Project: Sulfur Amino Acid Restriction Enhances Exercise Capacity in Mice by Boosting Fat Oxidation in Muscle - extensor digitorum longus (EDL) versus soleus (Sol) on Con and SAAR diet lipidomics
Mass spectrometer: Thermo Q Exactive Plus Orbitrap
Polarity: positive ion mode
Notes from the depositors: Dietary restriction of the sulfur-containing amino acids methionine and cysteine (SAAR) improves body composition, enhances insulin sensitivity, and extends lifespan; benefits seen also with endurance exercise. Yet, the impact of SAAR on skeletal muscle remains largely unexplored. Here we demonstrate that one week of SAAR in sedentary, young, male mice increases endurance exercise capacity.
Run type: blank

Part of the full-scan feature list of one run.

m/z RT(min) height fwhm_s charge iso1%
670.336 12.57 3.6e4 7 - -
692.015 12.62 4.9e4 13 - -
667.612 12.62 4.1e4 13 - -
690.405 12.62 3.5e4 11 - -
446.310 12.62 3.4e4 16 - -
765.762 12.65 5.4e4 9 - -
549.415 12.65 3.3e4 24 - -
831.773 12.67 4.3e4 22 - -
737.731 12.67 4.0e4 10 - -
488.357 12.67 3.3e4 10 - -
441.296 12.69 1.2e5 30 - -
531.270 12.69 1.1e5 165 - -
721.691 12.69 6.0e4 11 - -
667.603 12.69 4.7e4 6 - -
547.287 12.69 4.7e4 37 - -
396.331 12.69 3.9e4 20 - -
848.628 12.69 3.7e4 14 - -
682.459 12.72 1.8e5 11 1 50
665.432 12.72 1.7e5 10 1 43
488.430 12.72 8.4e4 9 - -
764.535 12.72 7.4e4 11 - -
738.520 12.72 5.2e4 9 - -
421.328 12.74 1.6e5 11 - -
476.409 12.74 1.4e5 13 - -
651.639 12.74 1.2e5 13 - -
779.675 12.74 8.2e4 16 - -
761.500 12.74 5.9e4 7 - -
782.547 12.74 5.7e4 9 - -
498.487 12.74 5.4e4 11 - -
298.346 12.74 4.7e4 76 - -
767.555 12.74 4.5e4 7 - -
798.707 12.74 4.1e4 16 - -
504.316 12.74 3.2e4 13 - -
700.634 12.76 1.6e5 16 - -
399.346 12.76 1.3e5 14 - -
765.660 12.76 9.2e4 16 1 49
828.717 12.76 9.1e4 40 1 75
400.287 12.76 7.7e4 9 - -
742.681 12.76 6.5e4 13 - -
687.414 12.76 4.9e4 7 - -
814.700 12.76 4.4e4 9 - -
488.394 12.79 7.2e4 14 - -
443.182 12.79 4.0e4 32 - -
438.227 12.79 3.9e4 10 - -
624.591 12.81 6.8e4 34 - -
717.668 12.84 5.1e4 16 - -
654.601 12.84 5.0e4 24 - -
826.758 12.84 4.4e4 30 - -
675.621 12.84 3.7e4 7 - -
502.336 12.84 3.2e4 10 - -
693.589 12.86 8.7e4 11 - -
705.636 12.86 6.9e4 13 - -
698.454 12.86 4.8e4 7 - -
602.353 12.86 4.3e4 26 - -
371.333 12.88 7.4e4 27 - -
383.333 12.88 5.0e4 29 - -
263.236 12.88 4.0e4 10 - -
414.320 12.88 3.6e4 9 - -
773.696 12.88 3.5e4 27 - -
362.338 12.91 1.5e5 10 - -
433.330 12.91 1.0e5 27 - -
520.435 12.91 7.6e4 52 - -
646.010 12.91 6.9e4 330 - -
371.326 12.91 5.7e4 64 - -
321.239 12.91 4.2e4 26 - -
476.285 12.91 3.8e4 14 - -
670.337 12.91 3.7e4 13 - -
644.494 12.93 4.2e4 9 - -
527.434 12.93 3.9e4 9 - -
476.306 12.96 5.8e4 180 - -
425.213 12.96 4.8e4 34 - -
567.284 12.96 4.0e4 32 - -
584.524 12.96 3.9e4 9 - -
646.378 12.96 3.6e4 29 - -
418.278 12.98 4.8e4 14 - -
500.466 12.98 4.1e4 7 - -
692.014 12.98 4.0e4 14 - -
338.284 13.00 1.2e5 13 - -
623.311 13.00 1.1e5 10 - -
626.590 13.00 4.1e4 16 - -
666.427 13.03 1.8e5 10 1 43
679.448 13.03 1.2e5 10 1 48
736.505 13.03 9.8e4 11 - -
875.762 13.03 4.3e4 30 - -
480.367 13.03 4.2e4 16 - -
790.246 13.05 1.5e5 9 1 62
766.552 13.05 1.3e5 10 1 53
709.024 13.05 8.6e4 103 - -
446.289 13.05 5.4e4 17 - -
460.289 13.05 3.6e4 16 - -
263.236 13.08 4.2e4 10 - -
780.567 13.10 6.2e4 13 - -
713.653 13.10 4.7e4 22 - -
474.305 13.10 4.7e4 16 - -
448.289 13.10 4.6e4 43 - -
435.343 13.10 4.2e4 9 - -
690.018 13.10 4.1e4 9 - -
478.367 13.15 1.4e5 11 1 46
534.451 13.15 5.0e4 7 - -
253.104 13.15 4.9e4 40 - -
810.764 13.17 2.0e5 10 1 60
824.780 13.17 1.9e5 11 1 57
838.795 13.17 1.2e5 11 - -
796.749 13.17 9.4e4 7 - -
794.805 13.17 6.5e4 6 - -
666.205 13.17 5.5e4 7 - -
755.741 13.20 1.5e5 118 1 34
798.764 13.20 1.3e5 13 1 59
512.503 13.20 6.5e4 10 - -
695.348 13.20 6.5e4 7 - -
518.258 13.20 6.2e4 173 - -
680.479 13.22 5.1e4 31 - -
692.014 13.22 5.1e4 15 - -
397.349 13.24 7.6e4 48 - -
332.330 13.24 6.8e4 57 - -
792.735 13.24 5.3e4 101 - -
686.203 13.27 2.0e5 7 1 62
814.775 13.27 1.4e5 20 1 73
798.706 13.27 7.5e4 28 - -
638.607 13.27 6.6e4 18 - -
860.770 13.27 5.1e4 13 - -
311.293 13.27 4.8e4 36 - -
823.704 13.29 7.5e4 11 - -
822.706 13.29 7.2e4 20 - -
644.493 13.29 6.3e4 15 - -
589.460 13.31 2.0e5 13 1 33
569.362 13.31 1.6e5 11 - -
681.578 13.31 1.2e5 15 - -
800.758 13.31 6.3e4 13 1 81
613.459 13.34 1.8e5 13 1 41
872.779 13.34 1.5e5 14 1 87
648.522 13.34 9.9e4 15 - -
590.480 13.34 7.3e4 11 - -
697.643 13.34 7.1e4 115 - -
886.795 13.34 6.5e4 21 - -
826.737 13.34 6.3e4 13 - -
305.156 13.34 6.2e4 8 - -
627.475 13.36 1.9e5 13 1 56
859.766 13.36 1.8e5 15 - -
788.684 13.36 9.2e4 7 - -
705.634 13.36 7.2e4 31 - -
472.216 13.36 4.3e4 8 - -
620.491 13.38 1.3e5 11 - -
802.700 13.38 8.4e4 35 - -
409.349 13.38 6.3e4 58 - -
408.367 13.38 6.1e4 143 - -
964.712 13.38 5.7e4 73 - -
572.436 13.38 5.5e4 193 - -
672.612 13.38 5.4e4 10 - -
385.349 13.41 9.7e4 33 - -
464.430 13.41 4.3e4 17 - -
766.552 13.43 1.6e5 10 1 47
631.574 13.43 1.2e5 11 1 60
785.678 13.43 8.0e4 145 - -
780.567 13.43 7.4e4 10 - -
429.239 13.43 6.1e4 14 - -
311.313 13.43 5.8e4 23 - -
558.420 13.43 5.2e4 28 - -
657.271 13.43 4.6e4 35 - -
624.235 13.43 4.5e4 23 - -
646.378 13.43 4.5e4 27 - -
739.644 13.45 4.9e4 21 - -
261.148 13.45 4.4e4 11 - -
766.530 13.45 4.3e4 13 - -
573.520 13.48 8.7e4 9 - -
705.636 13.48 6.5e4 9 - -
518.259 13.48 4.8e4 14 - -
716.647 13.48 4.6e4 16 - -
803.542 13.48 4.6e4 11 - -
293.208 13.48 3.8e4 11 - -
874.760 13.50 7.2e4 138 - -
600.467 13.50 6.7e4 152 - -
480.243 13.50 6.2e4 36 - -
568.565 13.50 6.1e4 9 - -
678.676 13.50 6.1e4 11 - -
551.539 13.50 5.7e4 7 - -
689.018 13.50 5.5e4 8 - -
645.625 13.50 4.2e4 18 - -
998.287 13.52 1.1e5 9 1 65
725.099 13.52 7.7e4 10 - -
608.596 13.52 6.4e4 11 - -
399.346 13.52 6.2e4 43 - -
828.718 13.52 5.5e4 26 - -
750.744 13.52 4.8e4 36 - -
817.756 13.52 3.9e4 10 - -
546.451 13.55 1.2e5 14 - -
547.402 13.55 7.1e4 23 - -
362.216 13.55 5.5e4 14 - -
469.328 13.57 2.0e5 13 1 35
569.383 13.57 2.0e5 11 1 37
521.528 13.57 1.3e5 10 - -
768.531 13.57 1.1e5 11 - -
520.435 13.57 1.0e5 21 - -
548.466 13.57 7.7e4 16 - -
307.190 13.57 6.7e4 19 - -
506.419 13.57 4.9e4 13 - -
538.555 13.60 1.6e5 10 1 46
538.519 13.60 7.6e4 16 - -
448.289 13.60 4.4e4 13 - -
679.669 13.62 1.4e5 11 1 39
711.638 13.62 1.4e5 14 1 66
432.294 13.62 4.4e4 11 - -
736.504 13.64 1.3e5 13 1 56
647.569 13.64 5.3e4 98 - -
532.274 13.64 4.6e4 17 - -
461.361 13.67 5.9e4 20 - -
472.217 13.67 4.8e4 9 - -
305.156 13.67 4.8e4 14 - -
547.287 13.67 4.3e4 13 - -
736.541 13.67 4.2e4 11 - -
565.566 13.67 3.9e4 14 - -
771.715 13.69 1.5e5 30 - -
783.714 13.69 4.8e4 13 - -
598.939 13.71 8.8e4 151 - -
798.743 13.71 8.7e4 17 1 69
833.715 13.71 8.2e4 235 - -
627.286 13.71 5.8e4 9 - -
780.790 13.71 4.9e4 7 - -
341.174 13.71 4.5e4 19 - -
444.331 13.71 4.2e4 13 - -
313.273 13.71 3.8e4 17 - -
981.858 13.74 1.8e5 16 1 59
721.620 13.74 1.0e5 10 1 47
654.258 13.74 5.1e4 6 - -
817.755 13.74 5.1e4 17 - -
462.305 13.74 4.0e4 11 - -
516.425 13.76 1.3e5 10 - -
864.265 13.76 8.9e4 7 1 74
800.586 13.79 7.0e4 14 - -
339.140 13.79 5.0e4 40 - -
636.358 13.79 4.4e4 10 - -
848.733 13.79 4.1e4 9 - -
802.700 13.79 3.8e4 11 - -
651.566 13.81 1.3e5 14 1 39
449.359 13.81 1.1e5 13 - -
716.647 13.81 4.2e4 7 - -
694.459 13.83 8.0e4 13 - -
449.336 13.83 5.9e4 30 - -
469.425 13.83 5.2e4 10 - -
752.536 13.83 4.1e4 16 - -
803.542 13.83 4.0e4 13 - -
722.587 13.83 3.5e4 11 - -
427.377 13.86 1.3e5 17 - -
540.534 13.86 5.6e4 7 - -
293.208 13.86 5.1e4 21 - -
476.306 13.86 4.8e4 47 - -
665.458 13.86 4.5e4 7 - -
319.283 13.86 4.1e4 26 - -
283.282 13.86 3.2e4 10 - -
433.291 13.88 6.6e4 140 - -
334.185 13.88 5.2e4 21 - -
360.207 13.88 4.8e4 60 - -
318.190 13.88 4.7e4 67 - -
411.364 13.90 6.7e4 74 - -
521.529 13.93 5.3e4 13 - -
965.862 13.95 7.1e4 14 - -
705.636 13.95 6.7e4 27 - -
764.706 13.95 4.2e4 17 - -
286.216 13.95 3.7e4 6 - -
982.891 13.98 5.9e4 6 - -
602.353 13.98 5.0e4 10 - -
738.354 13.98 5.0e4 24 - -
464.430 13.98 4.4e4 11 - -
378.211 13.98 4.3e4 19 - -
368.388 14.00 1.8e5 11 1 29
399.364 14.00 1.1e5 30 - -
662.500 14.00 7.2e4 16 - -
790.587 14.00 6.6e4 263 - -
355.298 14.00 5.5e4 9 - -
794.806 14.05 8.0e4 13 1 57
966.866 14.05 7.7e4 9 - -
792.790 14.05 5.9e4 9 - -
423.364 14.05 5.1e4 56 - -
751.738 14.05 5.0e4 10 - -
297.130 14.05 4.8e4 14 - -
313.273 14.05 4.5e4 6 - -
767.407 14.07 6.2e4 14 - -
445.222 14.07 3.8e4 6 - -
948.718 14.07 3.7e4 13 - -
907.842 14.09 8.7e4 13 1 70
666.640 14.09 7.1e4 7 - -
746.560 14.09 4.0e4 13 - -
766.530 14.09 3.6e4 11 - -
441.393 14.12 6.6e4 20 - -
689.637 14.12 5.7e4 16 - -
334.185 14.12 5.5e4 64 - -
695.643 14.14 1.9e5 13 - -
830.769 14.14 1.4e5 19 1 46
872.780 14.14 7.6e4 23 - -
409.382 14.14 6.3e4 6 - -
463.375 14.14 5.3e4 19 - -
796.711 14.17 9.7e4 20 - -
809.723 14.17 7.5e4 13 - -
266.172 14.17 6.6e4 104 - -
694.460 14.17 6.0e4 10 - -
764.535 14.17 5.9e4 7 - -
446.346 14.17 5.1e4 14 - -
435.365 14.17 4.1e4 19 - -
512.485 14.17 4.0e4 7 - -
723.380 14.19 1.8e5 11 - -
658.524 14.19 9.5e4 11 - -
454.107 14.21 8.1e4 11 - -
662.231 14.21 7.4e4 11 - -
425.380 14.21 6.4e4 66 - -
266.255 14.21 5.6e4 80 - -
456.104 14.21 5.2e4 7 - -
768.781 14.21 5.0e4 14 - -
266.283 14.24 6.6e4 70 - -
472.217 14.24 4.4e4 50 - -
780.567 14.24 3.6e4 11 - -
509.503 14.26 5.2e4 6 - -
274.273 14.28 4.8e4 88 - -
981.858 14.31 1.4e5 16 1 61
589.947 14.31 5.0e4 53 - -
558.420 14.31 5.0e4 59 - -
438.227 14.31 4.8e4 13 - -
480.243 14.31 4.5e4 24 - -
719.619 14.31 4.3e4 14 - -
313.273 14.31 3.7e4 23 - -
768.267 14.33 1.2e5 11 - -
413.380 14.33 1.1e5 34 - -
687.563 14.33 9.3e4 11 - -
339.141 14.33 4.5e4 46 - -
763.311 14.36 6.0e4 9 - -
362.216 14.36 3.9e4 9 - -
646.378 14.36 3.7e4 41 - -
430.258 14.38 5.0e4 43 - -
547.287 14.38 4.7e4 14 - -
547.402 14.38 4.5e4 23 - -
991.936 14.40 5.6e4 10 - -
728.665 14.40 5.2e4 44 - -
312.325 14.40 4.8e4 19 - -
615.568 14.43 5.9e4 10 - -
746.561 14.43 3.6e4 9 - -
700.634 14.45 7.9e4 24 - -
593.587 14.45 6.4e4 6 - -
701.025 14.45 5.1e4 79 - -
526.501 14.45 4.1e4 9 - -
464.430 14.45 4.0e4 20 - -
792.709 14.45 3.4e4 10 - -
382.170 14.48 1.1e5 204 - -
650.644 14.48 5.7e4 11 - -
782.712 14.48 5.4e4 39 - -
762.556 14.48 5.4e4 26 - -
636.358 14.48 4.4e4 21 - -
261.148 14.48 3.7e4 14 - -
720.721 14.50 5.5e4 9 - -
451.396 14.50 4.5e4 14 - -
752.564 14.50 4.3e4 17 - -
304.899 14.50 4.3e4 9 - -
540.534 14.50 3.6e4 10 - -
437.380 14.52 4.9e4 47 - -
394.352 14.52 3.8e4 20 - -
710.024 14.52 3.7e4 14 - -
490.300 14.52 3.4e4 19 - -
438.226 14.55 5.2e4 63 - -
572.436 14.55 4.9e4 41 - -
420.245 14.55 4.9e4 44 - -
362.216 14.55 4.4e4 11 - -
445.222 14.57 5.6e4 77 - -
580.602 14.59 1.3e5 11 1 42
380.336 14.59 5.1e4 118 - -
674.620 14.59 4.6e4 30 - -
767.407 14.59 4.6e4 16 - -
500.485 14.59 4.4e4 46 - -
563.575 14.62 7.7e4 13 - -
293.208 14.62 4.8e4 14 - -
533.884 14.62 4.2e4 27 - -
602.353 14.62 3.9e4 10 - -
655.317 14.64 1.6e5 11 - -
544.456 14.64 9.0e4 11 - -
453.224 14.64 8.8e4 302 - -
295.114 14.64 5.8e4 54 - -
716.648 14.64 5.0e4 20 - -
383.399 14.64 4.9e4 47 - -
418.279 14.64 3.6e4 16 - -
526.501 14.64 3.6e4 7 - -
756.326 14.67 1.2e5 30 - -
705.631 14.67 6.6e4 33 - -
449.337 14.67 4.8e4 26 - -
304.284 14.67 4.8e4 23 - -
480.243 14.67 4.4e4 19 - -
751.631 14.69 5.0e4 29 - -
279.231 14.69 4.9e4 76 - -
719.620 14.69 4.8e4 37 - -
708.685 14.69 4.4e4 27 - -
283.282 14.71 4.9e4 17 - -
528.516 14.71 4.5e4 7 - -
547.403 14.71 4.0e4 13 - -
399.198 14.71 3.4e4 11 - -
364.159 14.74 4.5e4 39 - -
304.899 14.74 4.0e4 23 - -
532.348 14.74 3.7e4 6 - -
757.328 14.76 4.9e4 20 - -
532.274 14.76 4.2e4 16 - -
795.437 14.78 6.5e4 16 - -
582.582 14.78 5.4e4 7 - -
602.353 14.78 4.8e4 21 - -
313.273 14.78 4.5e4 16 - -
626.591 14.78 4.3e4 9 - -
